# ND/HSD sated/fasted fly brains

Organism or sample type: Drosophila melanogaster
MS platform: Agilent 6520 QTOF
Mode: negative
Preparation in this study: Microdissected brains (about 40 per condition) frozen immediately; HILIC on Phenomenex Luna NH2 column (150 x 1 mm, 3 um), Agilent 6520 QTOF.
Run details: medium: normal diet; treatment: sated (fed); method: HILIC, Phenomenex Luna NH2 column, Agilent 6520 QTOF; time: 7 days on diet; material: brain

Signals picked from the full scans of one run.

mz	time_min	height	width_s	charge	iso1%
186.975	29.64	1.2e3	38	-	-
270.882	29.66	1.8e3	58	-	-
655.793	29.68	7.7e2	61	-	-
520.847	29.69	1.1e3	25	1	31
287.913	29.73	8.9e2	10	-	-
710.473	29.76	8.4e2	54	-	-
430.831	29.78	1.2e3	6	-	-
499.841	29.78	9.7e2	33	-	-
233.046	29.78	9.0e2	61	-	-
235.183	29.79	1.0e3	13	-	-
354.854	29.79	9.9e2	35	-	-
358.881	29.79	7.7e2	9	-	-
434.971	29.83	8.0e2	11	-	-
287.908	29.84	7.6e2	6	-	-
212.916	29.86	8.3e2	29	-	-
639.779	29.86	7.6e2	5	-	-
198.951	29.89	7.3e2	15	-	-
339.897	29.93	9.2e2	65	-	-
339.900	29.94	8.5e2	13	-	-
580.814	29.96	1.1e3	108	-	-
314.902	29.96	9.2e2	16	-	-
723.983	29.98	9.0e2	114	-	-
520.848	30.04	1.1e3	69	1	28
294.889	30.06	1.3e3	128	-	-
287.913	30.06	8.4e2	17	-	-
435.084	30.08	1.7e3	29	-	-
356.995	30.08	1.3e3	136	-	-
417.073	30.08	1.1e3	17	-	-
194.940	30.09	1.6e3	36	-	-
413.875	30.14	1.0e3	23	-	-
209.067	30.14	9.0e2	8	-	-
330.913	30.14	7.9e2	18	-	-
416.871	30.18	9.3e2	25	-	-
212.913	30.18	8.3e2	22	-	-
330.917	30.19	7.9e2	25	-	-
413.822	30.21	1.0e3	19	-	-
358.877	30.21	8.6e2	39	-	-
196.904	30.24	8.3e2	33	-	-
293.176	30.26	7.5e2	81	-	-
612.784	30.28	7.7e2	18	1	49
372.870	30.28	7.4e2	9	-	-
134.973	30.29	8.6e2	77	-	-
253.020	30.31	9.5e2	23	-	-
120.038	30.38	7.9e2	33	-	-
209.068	30.41	9.5e2	52	-	-
356.993	30.46	1.2e3	18	-	-
227.201	30.49	7.5e2	37	-	-
499.844	30.51	1.0e3	34	-	-
233.042	30.51	8.9e2	6	-	-
682.789	30.51	7.8e2	70	-	-
612.790	30.51	7.7e2	12	-	-
235.182	30.53	1.1e3	46	-	-
415.877	30.53	9.3e2	10	-	-
255.233	30.54	2.1e3	38	1	25
199.170	30.54	8.7e2	17	-	-
399.860	30.54	8.5e2	9	-	-
176.929	30.54	8.2e2	28	-	-
370.868	30.56	2.0e3	115	-	-
152.932	30.56	1.0e3	38	-	-
196.905	30.56	8.9e2	21	-	-
434.970	30.56	8.8e2	75	-	-
596.818	30.56	7.4e2	23	-	-
247.052	30.58	9.7e2	14	-	-
358.882	30.58	7.5e2	4	-	-
710.968	30.58	7.3e2	10	-	-
372.865	30.58	7.2e2	13	-	-
150.935	30.59	1.2e3	64	-	-
312.906	30.61	2.2e3	148	-	-
285.047	30.61	1.4e3	46	-	-
533.816	30.61	9.4e2	8	-	-
441.871	30.61	9.3e2	36	-	-
212.917	30.61	8.0e2	6	-	-
270.881	30.63	2.3e3	94	-	-
293.891	30.63	1.3e3	67	-	-
235.181	30.63	1.3e3	37	-	-
723.987	30.64	7.7e2	8	-	-
138.937	30.66	9.5e2	91	-	-
318.888	30.68	1.6e3	36	-	-
254.904	30.68	8.3e2	21	-	-
234.922	30.69	2.0e3	70	-	-
260.919	30.69	1.0e3	73	-	-
209.933	30.69	8.3e2	20	-	-
212.914	30.71	9.9e2	12	-	-
173.076	30.71	9.0e2	75	-	-
311.906	30.73	1.1e3	97	-	-
233.044	30.78	1.1e3	53	-	-
227.203	30.78	8.6e2	8	-	-
193.054	30.79	1.2e3	71	-	-
114.926	30.79	9.4e2	79	-	-
287.909	30.79	8.5e2	10	-	-
594.779	30.81	1.0e3	8	1	45
176.928	30.81	9.0e2	8	-	-
257.925	30.84	1.5e3	114	-	-
120.038	30.84	1.1e3	61	-	-
413.875	30.84	1.1e3	20	-	-
272.880	30.84	7.9e2	44	-	-
116.963	30.86	1.9e3	133	-	-
314.903	30.86	1.1e3	40	-	-
330.917	30.86	9.8e2	9	-	-
416.870	30.86	8.4e2	19	-	-
380.905	30.91	1.4e3	142	-	-
98.952	30.91	7.6e2	42	-	-
196.902	30.93	9.1e2	13	-	-
186.974	30.98	1.5e3	80	-	-
1030.014	30.98	1.2e3	26	-	-
594.776	30.98	1.1e3	40	-	-
358.878	30.98	1.0e3	86	-	-
1031.976	30.98	7.3e2	24	-	-
194.938	30.99	1.8e3	83	-	-
285.047	30.99	1.5e3	75	-	-
177.041	30.99	1.2e3	86	-	-
150.938	30.99	1.1e3	12	-	-
247.047	30.99	1.0e3	16	-	-
520.845	30.99	9.0e2	45	-	-
287.913	30.99	8.3e2	69	-	-
374.850	30.99	7.3e2	26	-	-
214.912	31.01	1.2e3	33	-	-
176.929	31.01	1.2e3	5	-	-
173.077	31.01	9.0e2	75	-	-
112.985	31.01	7.5e2	21	-	-
171.139	31.03	1.5e3	118	-	-
415.873	31.03	1.1e3	57	-	-
441.875	31.03	8.4e2	9	-	-
710.469	31.06	9.1e2	54	-	-
212.914	31.06	8.5e2	14	-	-
417.076	31.06	7.7e2	39	-	-
247.052	31.08	9.0e2	9	-	-
274.878	31.11	1.6e3	8	1	29
168.963	31.11	7.2e2	5	-	-
270.884	31.13	2.0e3	10	-	-
115.077	31.14	1.1e3	134	-	-
287.916	31.16	7.5e2	9	-	-
255.233	31.18	2.6e3	152	-	-
208.070	31.18	1.9e3	196	-	-
59.015	31.18	1.2e3	10	-	-
193.054	31.19	1.3e3	70	-	-
458.826	31.19	1.1e3	8	-	-
259.921	31.19	1.0e3	70	-	-
196.906	31.19	8.9e2	10	-	-
499.842	31.23	7.3e2	19	-	-
254.905	31.24	8.6e2	22	-	-
272.880	31.24	7.2e2	9	-	-
374.852	31.26	8.2e2	42	-	-
285.098	31.29	1.6e3	126	-	-
198.954	31.29	7.2e2	16	-	-
691.974	31.31	9.0e2	13	-	-
314.903	31.31	8.0e2	16	-	-
318.887	31.33	1.3e3	45	-	-
199.170	31.33	8.6e2	64	-	-
283.264	31.34	1.5e3	60	-	-
1000.932	31.34	1.2e3	13	-	-
354.855	31.34	8.3e2	86	-	-
227.201	31.34	7.3e2	14	-	-
205.159	31.46	7.5e2	42	-	-
723.981	31.49	8.5e2	14	-	-
1034.991	31.54	8.8e2	83	-	-
212.912	31.56	7.7e2	22	-	-
253.019	31.59	8.4e2	24	-	-
115.075	31.59	8.0e2	12	-	-
594.778	31.61	7.3e2	33	-	-
227.204	31.63	8.7e2	10	-	-
150.939	31.64	7.7e2	8	-	-
536.804	31.66	9.1e2	10	-	-
314.905	31.66	8.4e2	17	-	-
519.845	31.66	8.1e2	10	-	-
283.263	31.68	1.2e3	13	-	-
293.891	31.71	1.1e3	43	-	-
430.833	31.71	8.7e2	14	-	-
417.076	31.73	7.9e2	38	-	-
435.085	31.74	1.5e3	17	-	-
150.936	31.74	8.9e2	20	-	-
1031.981	31.76	8.5e2	64	-	-
274.882	31.79	1.2e3	30	-	-
177.043	31.79	8.7e2	15	-	-
196.906	31.79	7.2e2	15	-	-
283.265	31.81	1.2e3	25	-	-
209.069	31.81	7.5e2	25	-	-
248.975	31.88	2.5e3	19	-	-
380.904	31.89	1.1e3	43	-	-
214.913	31.89	9.5e2	26	-	-
314.900	31.89	8.5e2	8	-	-
294.891	31.89	8.3e2	4	-	-
177.038	31.91	8.8e2	16	-	-
430.836	31.91	7.2e2	10	-	-
253.022	31.93	9.2e2	23	-	-
247.049	31.98	9.3e2	23	-	-
458.832	31.98	8.9e2	15	-	-
294.888	31.98	8.9e2	9	-	-
577.819	31.98	8.5e2	89	-	-
253.017	31.98	7.9e2	24	-	-
274.879	31.99	1.2e3	13	-	-
441.872	31.99	8.5e2	62	-	-
364.887	31.99	7.3e2	16	-	-
234.922	32.01	1.5e3	55	-	-
330.915	32.01	7.9e2	80	-	-
413.874	32.03	7.2e2	34	-	-
318.889	32.06	1.2e3	26	-	-
227.201	32.06	8.9e2	33	-	-
430.833	32.06	7.7e2	34	-	-
338.897	32.08	2.4e3	202	-	-
458.828	32.09	1.2e3	63	-	-
414.870	32.13	2.0e3	8	-	-
233.045	32.14	1.2e3	30	-	-
413.825	32.14	7.3e2	9	-	-
520.845	32.16	7.5e2	36	-	-
311.903	32.18	7.5e2	4	-	-
212.914	32.19	7.9e2	19	-	-
997.014	32.23	1.3e3	165	-	-
439.874	32.23	9.8e2	17	-	-
285.049	32.23	9.3e2	8	-	-
455.838	32.23	8.9e2	10	-	-
214.914	32.23	8.5e2	6	-	-
807.987	32.23	8.0e2	29	-	-
249.017	32.24	1.0e3	10	-	-
176.931	32.24	7.2e2	22	-	-
311.905	32.31	8.9e2	32	-	-
314.903	32.31	7.6e2	20	-	-
247.046	32.34	1.2e3	7	-	-
519.852	32.39	8.8e2	5	-	-
193.052	32.46	1.3e3	11	-	-
533.814	32.46	8.4e2	26	-	-
1042.034	32.46	7.3e2	6	-	-
249.019	32.54	9.4e2	7	-	-
285.047	32.58	1.2e3	34	-	-
257.923	32.59	1.3e3	47	-	-
313.907	32.59	7.4e2	11	-	-
723.979	32.61	7.3e2	72	-	-
287.909	32.63	8.6e2	31	-	-
212.911	32.64	7.4e2	16	-	-
293.891	32.68	8.2e2	28	-	-
176.932	32.68	7.6e2	12	-	-
370.867	32.69	1.3e3	60	-	-
983.993	32.73	1.5e3	75	-	-
257.927	32.73	1.1e3	10	-	-
1030.012	32.73	1.0e3	74	-	-
1034.990	32.73	7.2e2	63	-	-
209.069	32.74	9.0e2	49	-	-
358.880	32.74	7.7e2	33	-	-
294.889	32.78	8.9e2	58	-	-
253.022	32.78	8.4e2	28	-	-
114.926	32.81	8.6e2	15	-	-
358.877	32.83	8.2e2	20	-	-
259.921	32.86	8.9e2	47	-	-
209.934	32.86	7.7e2	10	-	-
233.045	32.88	1.1e3	16	-	-
233.047	32.89	9.4e2	23	-	-
177.043	32.89	8.9e2	17	-	-
234.922	32.91	1.7e3	50	-	-
312.906	32.91	1.6e3	80	-	-
457.828	32.91	9.7e2	13	-	-
519.853	32.91	8.4e2	7	-	-
330.917	32.91	8.0e2	8	-	-
196.903	32.91	7.2e2	17	-	-
352.857	32.93	1.6e3	116	-	-
186.973	32.93	1.1e3	31	-	-
415.872	32.94	8.5e2	41	-	-
533.811	32.99	7.2e2	39	-	-
380.905	33.01	1.0e3	24	-	-
1015.984	33.04	1.5e3	33	-	-
257.925	33.04	1.2e3	41	-	-
293.891	33.04	1.0e3	78	-	-
414.873	33.08	2.2e3	125	-	-
177.040	33.08	9.0e2	13	-	-
247.049	33.09	1.1e3	23	-	-
134.971	33.11	8.2e2	12	-	-
194.939	33.13	1.7e3	108	-	-
150.937	33.14	1.1e3	34	-	-
364.891	33.14	9.5e2	10	-	-
293.893	33.16	8.0e2	7	-	-
247.052	33.18	9.5e2	10	-	-
199.169	33.18	7.5e2	6	-	-
285.047	33.19	1.3e3	42	-	-
152.930	33.19	9.5e2	39	-	-
517.853	33.21	8.4e2	47	-	-
177.038	33.26	9.2e2	8	-	-
1031.981	33.26	7.7e2	32	-	-
247.046	33.28	1.2e3	10	-	-
235.182	33.28	1.0e3	88	-	-
121.030	33.31	9.9e2	73	-	-
435.082	33.33	1.3e3	27	1	25
193.054	33.33	1.3e3	115	-	-
314.898	33.34	7.8e2	17	-	-
519.848	33.34	7.5e2	42	-	-
150.936	33.34	7.3e2	9	-	-
253.021	33.36	9.4e2	16	-	-
807.987	33.38	7.8e2	26	-	-
233.045	33.43	1.1e3	28	-	-
358.878	33.43	9.6e2	32	-	-
283.264	33.44	1.5e3	156	-	-
294.889	33.44	7.3e2	17	-	-
196.906	33.51	8.1e2	15	-	-
413.874	33.51	7.3e2	13	-	-
274.880	33.54	1.3e3	91	-	-
285.050	33.56	1.1e3	9	-	-
455.835	33.59	7.2e2	14	-	-
150.934	33.61	8.2e2	11	-	-
274.879	33.63	1.1e3	7	-	-
177.043	33.63	8.9e2	11	-	-
579.815	33.63	7.8e2	88	-	-
458.829	33.64	8.3e2	65	-	-
253.018	33.64	7.8e2	20	-	-
270.880	33.66	1.6e3	27	-	-
199.170	33.73	7.2e2	32	-	-
208.068	33.74	1.6e3	7	-	-
1030.010	33.76	9.9e2	27	-	-
285.046	33.78	1.2e3	97	-	-
440.875	33.78	1.1e3	26	-	-
270.881	33.79	1.6e3	40	-	-
234.923	33.79	1.4e3	68	-	-
233.046	33.79	1.1e3	14	-	-
186.974	33.79	9.7e2	67	-	-
114.926	33.79	9.0e2	17	-	-
171.139	33.81	1.3e3	38	-	-
259.922	33.81	8.0e2	34	-	-
177.040	33.83	9.9e2	14	-	-
233.926	33.86	1.5e3	17	-	-
312.906	33.91	1.6e3	51	1	32
274.881	33.91	1.1e3	122	-	-
253.020	33.91	9.0e2	51	-	-
152.930	33.91	8.7e2	9	-	-
150.934	33.93	9.5e2	13	-	-
212.913	33.93	7.7e2	40	-	-
983.996	33.94	1.3e3	69	-	-
247.047	33.94	1.1e3	31	-	-
969.000	33.94	7.3e2	94	-	-
380.905	33.96	1.0e3	77	-	-
227.202	33.96	8.0e2	13	-	-
330.916	33.98	7.3e2	67	-	-
457.830	33.99	9.1e2	33	-	-
517.852	33.99	9.0e2	23	-	-
535.806	34.03	9.5e2	27	-	-
358.879	34.04	9.9e2	38	-	-
294.890	34.04	8.6e2	44	-	-
150.939	34.04	7.2e2	6	-	-
141.016	34.06	9.1e2	30	-	-
208.071	34.09	1.7e3	9	-	-
98.953	34.11	7.2e2	48	-	-
1015.978	34.16	1.1e3	11	-	-
287.911	34.18	8.4e2	37	-	-
275.104	34.18	7.2e2	15	-	-
177.040	34.19	1.0e3	8	-	-
120.038	34.19	9.7e2	14	-	-
1031.984	34.19	7.4e2	11	-	-
210.925	34.21	2.5e3	8	-	-
233.044	34.21	1.3e3	42	-	-
552.820	34.23	7.9e2	15	-	-
414.873	34.34	1.7e3	64	-	-
293.890	34.34	9.1e2	50	-	-
259.923	34.36	7.6e2	7	-	-
476.844	34.39	1.4e3	8	-	-
120.037	34.39	8.3e2	13	-	-
457.834	34.39	7.2e2	4	-	-
388.816	34.44	7.5e2	11	-	-
476.838	34.46	1.5e3	10	-	-
254.903	34.46	7.5e2	29	-	-
457.827	34.49	7.3e2	4	-	-
435.083	34.51	1.3e3	14	1	33
138.940	34.51	9.3e2	26	-	-
235.181	34.52	9.6e2	17	-	-
364.889	34.52	8.0e2	32	-	-
247.050	34.54	1.4e3	35	-	-
199.169	34.54	8.9e2	36	-	-
352.857	34.56	1.2e3	36	-	-
176.931	34.57	7.8e2	15	-	-
1042.041	34.57	7.4e2	30	-	-
254.906	34.57	7.1e2	8	-	-
210.923	34.59	2.8e3	66	-	-
120.039	34.59	1.1e3	10	-	-
150.936	34.59	9.8e2	46	-	-
186.973	34.59	8.8e2	77	-	-
155.947	34.61	2.0e3	116	-	-
259.921	34.61	8.4e2	73	-	-
370.868	34.62	9.0e2	61	-	-
249.018	34.66	1.1e3	9	-	-
285.101	34.67	1.4e3	12	-	-
214.911	34.74	9.2e2	26	-	-
457.829	34.74	7.4e2	14	-	-
257.924	34.86	1.2e3	99	-	-
177.041	34.86	1.1e3	11	-	-
352.858	34.89	1.1e3	17	-	-
247.048	34.91	1.2e3	13	-	-
312.908	34.92	1.3e3	10	-	-
283.264	34.94	1.5e3	94	1	26
261.061	34.94	1.0e3	6	-	-
1031.981	34.94	9.6e2	6	-	-
958.972	34.94	9.5e2	99	-	-
235.181	34.94	8.5e2	81	-	-
212.914	34.96	7.6e2	10	-	-
440.877	34.99	7.9e2	13	1	36
476.840	35.01	1.3e3	78	-	-
536.806	35.01	7.7e2	46	-	-
193.053	35.02	1.2e3	20	-	-
121.030	35.06	1.1e3	68	-	-
199.172	35.06	7.7e2	30	-	-
414.874	35.11	1.4e3	68	-	-
115.076	35.16	1.1e3	41	-	-
176.929	35.16	7.8e2	64	-	-
138.940	35.16	7.8e2	36	-	-
518.849	35.17	9.5e2	84	-	-
212.912	35.17	8.1e2	13	-	-
